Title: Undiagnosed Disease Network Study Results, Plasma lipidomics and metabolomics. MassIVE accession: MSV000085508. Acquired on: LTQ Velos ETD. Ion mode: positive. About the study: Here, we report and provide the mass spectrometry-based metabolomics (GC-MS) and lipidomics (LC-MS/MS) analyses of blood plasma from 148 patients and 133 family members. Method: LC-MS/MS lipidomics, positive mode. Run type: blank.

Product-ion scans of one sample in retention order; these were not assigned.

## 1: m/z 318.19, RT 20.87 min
"m/z","Rel. Int. %"
"97.068","12"
"99.075","19"
"101.118","5"
"109.092","5"
"113.121","5"
"115.062","6"
"123.141","5"
"125.132","4"
"127.043","6"
"157.125","36"
"165.184","4"
"169.092","11"
"203.181","4"
"243.068","8"
"258.084","5"
"283.068","14"
"300.354","21"
"301.157","100"

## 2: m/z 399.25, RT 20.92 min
"m/z","Rel. Int. %"
"199.084","15"
"255.160","3"
"299.150","100"
"353.320","2"
"381.218","8"

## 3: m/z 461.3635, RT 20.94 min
"m/z","Rel. Int. %"
"85.082","37"
"141.104","86"
"149.102","12"
"155.114","74"
"255.294","9"
"288.244","11"
"289.155","100"
"303.154","92"
"307.223","45"
"321.213","28"
"329.310","9"
"401.367","24"
"403.344","19"
"405.075","12"
"419.340","10"
"425.255","11"
"443.263","99"
"444.221","39"

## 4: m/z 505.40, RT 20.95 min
"m/z","Rel. Int. %"
"331.230","8"
"347.283","6"
"361.249","7"
"375.206","7"
"408.429","6"
"417.386","11"
"428.433","6"
"443.404","7"
"445.229","28"
"447.259","21"
"449.354","8"
"459.320","13"
"461.358","13"
"469.312","11"
"470.135","8"
"487.349","100"
"488.273","31"
"496.774","13"

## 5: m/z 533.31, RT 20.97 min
"m/z","Rel. Int. %"
"343.206","11"
"347.318","11"
"403.198","16"
"419.283","7"
"433.316","8"
"445.414","20"
"459.315","9"
"473.335","29"
"474.157","7"
"475.285","33"
"489.326","12"
"497.363","16"
"498.301","15"
"515.302","100"
"516.366","49"
"522.005","7"
"524.997","65"
"527.459","7"

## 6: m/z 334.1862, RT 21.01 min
"m/z","Rel. Int. %"
"97.123","19"
"99.034","28"
"101.133","16"
"109.145","14"
"113.116","13"
"115.122","20"
"149.129","11"
"157.048","13"
"167.069","21"
"169.096","17"
"171.136","15"
"204.195","12"
"215.163","18"
"271.188","10"
"274.122","17"
"299.218","19"
"316.275","51"
"317.207","100"

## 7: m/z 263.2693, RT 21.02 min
"m/z","Rel. Int. %"
"104.992","6"
"132.138","100"
"245.153","3"

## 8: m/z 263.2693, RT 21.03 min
"m/z","Rel. Int. %"
"132.116","100"
"146.182","3"
"245.157","14"

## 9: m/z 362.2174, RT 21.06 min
"m/z","Rel. Int. %"
"97.102","12"
"99.036","13"
"101.112","7"
"109.091","5"
"111.136","6"
"113.117","13"
"132.145","5"
"141.076","7"
"157.158","13"
"243.205","7"
"287.195","5"
"299.252","6"
"302.211","10"
"320.684","6"
"326.267","7"
"327.167","14"
"344.318","40"
"345.179","100"

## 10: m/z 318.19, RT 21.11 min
"m/z","Rel. Int. %"
"97.067","15"
"99.030","19"
"101.112","6"
"109.147","5"
"113.107","10"
"115.085","8"
"123.147","5"
"127.090","6"
"157.072","32"
"169.117","7"
"183.155","5"
"203.156","6"
"243.063","10"
"255.199","5"
"257.854","5"
"283.210","9"
"300.284","21"
"301.138","100"

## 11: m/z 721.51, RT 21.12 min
"m/z","Rel. Int. %"
"123.080","46"
"169.033","40"
"172.011","40"
"206.256","38"
"283.263","77"
"338.156","37"
"384.227","43"
"423.223","37"
"463.305","57"
"464.305","100"
"475.409","45"
"629.648","46"

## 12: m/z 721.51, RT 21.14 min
"m/z","Rel. Int. %"
"269.287","19"
"463.368","19"
"464.397","20"
"465.385","18"
"479.063","20"
"533.315","20"
"549.369","21"
"574.615","28"
"575.456","23"
"591.370","70"
"607.555","24"
"633.444","19"
"645.462","19"
"661.446","92"
"663.503","61"
"694.668","19"
"703.582","100"
"704.548","49"

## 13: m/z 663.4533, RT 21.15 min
"m/z","Rel. Int. %"
"439.204","6"
"440.206","11"
"495.266","40"
"496.270","100"
"551.329","19"
"552.332","77"
"607.390","3"
"608.395","24"

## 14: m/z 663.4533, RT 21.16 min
"m/z","Rel. Int. %"
"551.410","5"
"552.392","13"
"607.720","47"
"608.452","100"

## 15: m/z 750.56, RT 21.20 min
"m/z","Rel. Int. %"
"283.210","9"
"284.342","8"
"493.407","9"
"494.321","9"
"589.500","11"
"620.540","12"
"663.417","100"
"674.106","13"
"687.633","8"
"689.669","19"
"690.611","16"
"691.897","8"
"705.777","8"
"715.722","16"
"731.805","20"
"732.581","63"
"733.660","23"
"741.184","13"

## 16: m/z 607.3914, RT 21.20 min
"m/z","Rel. Int. %"
"383.141","4"
"439.203","30"
"495.266","100"
"551.329","20"

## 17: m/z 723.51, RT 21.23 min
"m/z","Rel. Int. %"
"423.356","6"
"477.294","6"
"479.344","11"
"509.319","8"
"537.411","6"
"593.451","23"
"635.417","7"
"649.390","6"
"662.755","12"
"663.511","52"
"664.500","100"
"665.388","18"
"679.318","9"
"680.553","6"
"704.690","11"
"705.525","60"
"706.566","43"
"714.400","13"

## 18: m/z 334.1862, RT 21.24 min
"m/z","Rel. Int. %"
"101.056","30"
"109.089","20"
"123.128","10"
"125.121","9"
"149.126","21"
"167.183","16"
"169.182","35"
"171.079","30"
"194.134","10"
"204.161","8"
"215.100","18"
"271.231","9"
"274.190","24"
"276.077","12"
"299.179","21"
"306.230","8"
"316.225","100"
"317.221","80"

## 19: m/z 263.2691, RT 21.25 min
"m/z","Rel. Int. %"
"104.992","7"
"132.138","100"
"146.155","2"
"245.153","2"

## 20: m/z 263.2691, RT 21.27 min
"m/z","Rel. Int. %"
"132.138","100"
"146.171","2"
"245.180","15"

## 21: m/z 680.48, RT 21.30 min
"m/z","Rel. Int. %"
"311.353","6"
"325.345","8"
"421.402","6"
"549.584","6"
"550.440","17"
"592.465","7"
"604.691","6"
"620.442","20"
"621.492","8"
"622.438","15"
"623.272","7"
"624.563","49"
"636.673","9"
"644.337","7"
"645.468","14"
"662.554","100"
"663.483","63"
"671.975","17"

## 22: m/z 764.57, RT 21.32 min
"m/z","Rel. Int. %"
"283.242","5"
"491.341","3"
"548.347","3"
"634.390","6"
"663.515","3"
"703.986","4"
"704.634","3"
"706.478","5"
"711.544","3"
"720.098","3"
"721.078","3"
"728.608","5"
"729.574","4"
"745.974","9"
"746.655","15"
"747.598","19"
"755.702","4"
"764.568","100"

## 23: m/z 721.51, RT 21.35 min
"m/z","Rel. Int. %"
"283.153","9"
"433.110","4"
"465.166","4"
"493.403","5"
"533.301","4"
"591.518","6"
"617.523","3"
"633.475","5"
"645.498","3"
"661.404","13"
"663.603","6"
"675.608","6"
"678.438","3"
"685.505","5"
"702.921","6"
"703.669","16"
"704.493","3"
"721.509","100"

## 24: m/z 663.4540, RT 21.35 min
"m/z","Rel. Int. %"
"439.203","9"
"440.207","13"
"495.266","40"
"496.270","100"
"551.329","16"
"552.332","67"
"608.395","16"

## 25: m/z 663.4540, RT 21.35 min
"m/z","Rel. Int. %"
"551.375","3"
"552.359","11"
"607.650","21"
"608.414","100"
"609.100","4"

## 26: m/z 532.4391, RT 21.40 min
"m/z","Rel. Int. %"
"346.303","3"
"359.212","3"
"447.200","2"
"455.453","4"
"472.321","4"
"473.277","4"
"474.297","3"
"496.446","4"
"497.362","10"
"514.466","27"
"515.443","100"

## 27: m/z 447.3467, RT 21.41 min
"m/z","Rel. Int. %"
"85.091","29"
"86.119","7"
"99.102","22"
"100.127","9"
"113.093","4"
"115.064","4"
"141.105","73"
"142.139","48"
"149.035","8"
"169.077","5"
"289.144","68"
"290.159","100"
"307.162","18"
"308.297","24"
"318.174","9"
"413.113","13"
"430.381","13"
"431.229","35"

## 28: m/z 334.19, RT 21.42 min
"m/z","Rel. Int. %"
"97.126","25"
"99.053","16"
"111.102","12"
"115.144","19"
"131.127","11"
"149.043","20"
"167.189","15"
"169.050","24"
"171.103","22"
"215.062","28"
"267.271","9"
"274.141","21"
"275.068","11"
"276.170","10"
"288.221","10"
"299.142","18"
"316.235","96"
"317.176","100"

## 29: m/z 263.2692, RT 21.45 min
"m/z","Rel. Int. %"
"104.992","6"
"132.138","100"
"245.154","3"

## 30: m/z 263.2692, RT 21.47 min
"m/z","Rel. Int. %"
"132.127","100"
"245.172","13"

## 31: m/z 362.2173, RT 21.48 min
"m/z","Rel. Int. %"
"95.103","5"
"97.095","12"
"99.133","15"
"101.074","10"
"111.094","7"
"113.080","19"
"123.156","8"
"132.085","8"
"141.141","6"
"157.029","9"
"231.294","5"
"232.218","7"
"281.152","5"
"302.210","15"
"327.175","18"
"343.226","8"
"344.297","57"
"345.174","100"

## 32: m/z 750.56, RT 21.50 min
"m/z","Rel. Int. %"
"283.201","6"
"493.410","5"
"618.478","4"
"620.424","8"
"646.260","4"
"662.471","5"
"663.507","12"
"665.222","5"
"676.472","4"
"690.382","13"
"692.480","10"
"706.529","6"
"714.620","6"
"715.561","7"
"732.574","25"
"733.465","17"
"741.579","4"
"750.570","100"

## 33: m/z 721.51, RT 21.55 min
"m/z","Rel. Int. %"
"283.271","16"
"405.318","13"
"533.466","19"
"547.322","18"
"563.256","16"
"591.377","34"
"607.471","19"
"633.418","24"
"645.457","24"
"647.418","14"
"661.374","81"
"663.381","48"
"677.522","14"
"684.849","14"
"694.661","54"
"702.954","31"
"703.572","100"
"704.549","56"

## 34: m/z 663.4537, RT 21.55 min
"m/z","Rel. Int. %"
"439.203","8"
"440.207","13"
"495.266","40"
"496.270","100"
"551.329","16"
"552.332","66"
"608.395","18"

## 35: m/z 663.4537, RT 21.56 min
"m/z","Rel. Int. %"
"551.355","3"
"552.321","11"
"607.633","19"
"608.421","100"

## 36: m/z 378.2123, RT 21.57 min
"m/z","Rel. Int. %"
"113.147","28"
"115.047","22"
"123.064","20"
"137.182","9"
"141.078","9"
"157.167","28"
"171.152","10"
"195.249","8"
"231.257","7"
"248.226","20"
"290.239","14"
"317.997","26"
"320.178","11"
"332.363","9"
"336.396","11"
"343.237","23"
"360.197","100"
"361.204","84"

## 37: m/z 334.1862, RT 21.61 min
"m/z","Rel. Int. %"
"101.097","20"
"109.137","19"
"113.148","25"
"115.150","16"
"121.157","11"
"149.146","18"
"157.138","17"
"167.125","13"
"169.140","13"
"171.198","18"
"215.276","18"
"271.217","10"
"274.229","25"
"290.188","14"
"298.362","11"
"299.262","16"
"316.239","100"
"317.139","94"

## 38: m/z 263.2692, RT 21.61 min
"m/z","Rel. Int. %"
"104.992","7"
"132.138","100"
"245.154","3"

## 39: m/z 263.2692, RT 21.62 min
"m/z","Rel. Int. %"
"132.118","100"
"146.178","3"
"205.079","2"
"245.175","13"

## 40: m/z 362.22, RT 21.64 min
"m/z","Rel. Int. %"
"99.114","12"
"101.028","10"
"109.056","5"
"113.053","10"
"115.109","6"
"132.096","6"
"139.078","5"
"157.119","11"
"201.094","6"
"231.240","5"
"285.209","5"
"302.168","17"
"303.132","5"
"317.196","7"
"326.276","7"
"327.097","14"
"344.152","53"
"345.136","100"

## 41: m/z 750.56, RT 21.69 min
"m/z","Rel. Int. %"
"283.257","14"
"494.381","12"
"562.327","11"
"591.648","12"
"620.390","22"
"661.633","12"
"663.586","31"
"676.633","20"
"689.444","19"
"690.575","56"
"691.738","14"
"692.626","29"
"706.518","21"
"707.778","12"
"715.378","26"
"731.757","30"
"732.724","100"
"733.691","29"

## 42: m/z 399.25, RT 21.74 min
"m/z","Rel. Int. %"
"199.047","15"
"299.132","100"
"353.229","2"
"381.291","8"

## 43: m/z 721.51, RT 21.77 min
"m/z","Rel. Int. %"
"283.297","25"
"437.402","15"
"463.132","18"
"465.283","18"
"477.412","15"
"533.292","16"
"591.389","56"
"607.470","18"
"621.422","20"
"647.525","17"
"661.556","80"
"663.466","25"
"685.547","18"
"686.495","20"
"694.537","28"
"702.922","40"
"703.603","100"
"704.668","20"

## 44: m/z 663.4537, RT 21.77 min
"m/z","Rel. Int. %"
"439.204","8"
"440.207","14"
"495.267","40"
"496.270","100"
"551.329","16"
"552.333","68"
"608.395","17"

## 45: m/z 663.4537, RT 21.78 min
"m/z","Rel. Int. %"
"551.432","3"
"552.431","12"
"607.734","22"
"608.489","100"
"609.115","3"

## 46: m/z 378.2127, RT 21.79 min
"m/z","Rel. Int. %"
"98.960","38"
"101.032","11"
"111.059","16"
"112.903","22"
"115.050","15"
"123.115","28"
"141.078","15"
"157.103","25"
"227.175","9"
"248.053","30"
"315.063","8"
"318.226","36"
"327.135","8"
"334.348","13"
"342.023","10"
"343.152","31"
"360.352","100"
"361.185","65"

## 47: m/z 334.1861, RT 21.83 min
"m/z","Rel. Int. %"
"97.104","34"
"99.096","24"
"101.113","46"
"111.048","24"
"113.035","16"
"115.051","20"
"141.116","19"
"157.116","20"
"167.036","17"
"169.118","30"
"171.152","24"
"215.173","31"
"274.154","21"
"274.893","18"
"276.165","15"
"299.136","39"
"316.189","88"
"317.117","100"

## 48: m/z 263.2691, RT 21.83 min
"m/z","Rel. Int. %"
"104.992","6"
"123.081","2"
"132.138","100"
"245.154","3"
"245.227","2"

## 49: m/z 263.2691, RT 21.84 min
"m/z","Rel. Int. %"
"132.137","100"
"146.164","3"
"245.191","14"

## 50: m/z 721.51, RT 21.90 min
"m/z","Rel. Int. %"
"283.263","3"
"465.341","3"
"491.336","3"
"561.049","3"
"589.332","3"
"591.395","9"
"633.387","3"
"647.334","3"
"661.357","19"
"663.457","6"
"678.602","3"
"685.560","3"
"686.427","3"
"694.616","4"
"702.649","4"
"703.550","17"
"704.490","7"
"721.502","100"

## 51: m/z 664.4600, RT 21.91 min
"m/z","Rel. Int. %"
"439.203","2"
"440.208","3"
"495.266","24"
"496.270","58"
"551.329","23"
"552.332","100"
"607.391","6"
"608.395","61"
"664.457","12"

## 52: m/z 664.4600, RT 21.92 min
"m/z","Rel. Int. %"
"551.320","3"
"552.333","12"
"607.675","23"
"608.397","100"
"646.544","2"

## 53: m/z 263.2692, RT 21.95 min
"m/z","Rel. Int. %"
"104.992","6"
"132.138","100"
"146.154","2"
"245.154","2"

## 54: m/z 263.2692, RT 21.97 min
"m/z","Rel. Int. %"
"132.111","100"
"245.168","13"

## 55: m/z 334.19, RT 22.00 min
"m/z","Rel. Int. %"
"97.086","24"
"99.136","16"
"101.069","28"
"111.142","12"
"113.094","29"
"115.143","17"
"149.062","13"
"157.130","14"
"167.156","15"
"169.040","24"
"215.234","38"
"257.114","13"
"274.198","20"
"276.147","14"
"288.248","19"
"299.193","28"
"316.167","100"
"317.281","84"

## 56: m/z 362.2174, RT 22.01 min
"m/z","Rel. Int. %"
"97.129","8"
"99.060","16"
"111.026","7"
"112.967","13"
"115.080","6"
"123.150","9"
"132.115","8"
"157.082","12"
"232.195","5"
"243.244","6"
"275.135","7"
"302.162","8"
"318.307","6"
"326.269","9"
"327.218","11"
"343.655","12"
"344.292","48"
"345.164","100"

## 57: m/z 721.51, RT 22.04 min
"m/z","Rel. Int. %"
"283.211","29"
"463.326","15"
"465.315","14"
"479.327","14"
"549.195","20"
"575.329","15"
"591.427","52"
"607.368","25"
"633.383","20"
"647.469","15"
"660.863","21"
"661.488","71"
"662.367","15"
"663.469","31"
"694.689","26"
"702.656","27"
"703.519","100"
"704.625","33"

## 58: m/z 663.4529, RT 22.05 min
"m/z","Rel. Int. %"
"439.203","9"
"440.207","13"
"495.266","40"
"496.270","100"
"551.329","16"
"552.332","66"
"608.395","17"

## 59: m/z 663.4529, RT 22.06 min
"m/z","Rel. Int. %"
"551.376","3"
"552.380","11"
"607.650","19"
"608.438","100"
"609.204","2"

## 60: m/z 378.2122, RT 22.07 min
"m/z","Rel. Int. %"
"99.054","28"
"101.108","10"
"109.009","13"
"113.130","20"
"115.042","24"
"141.151","23"
"153.087","12"
"155.176","9"
"157.155","18"
"231.156","14"
"248.160","17"
"316.213","11"
"318.060","39"
"319.132","11"
"332.255","10"
"343.110","21"
"360.245","100"
"361.189","73"
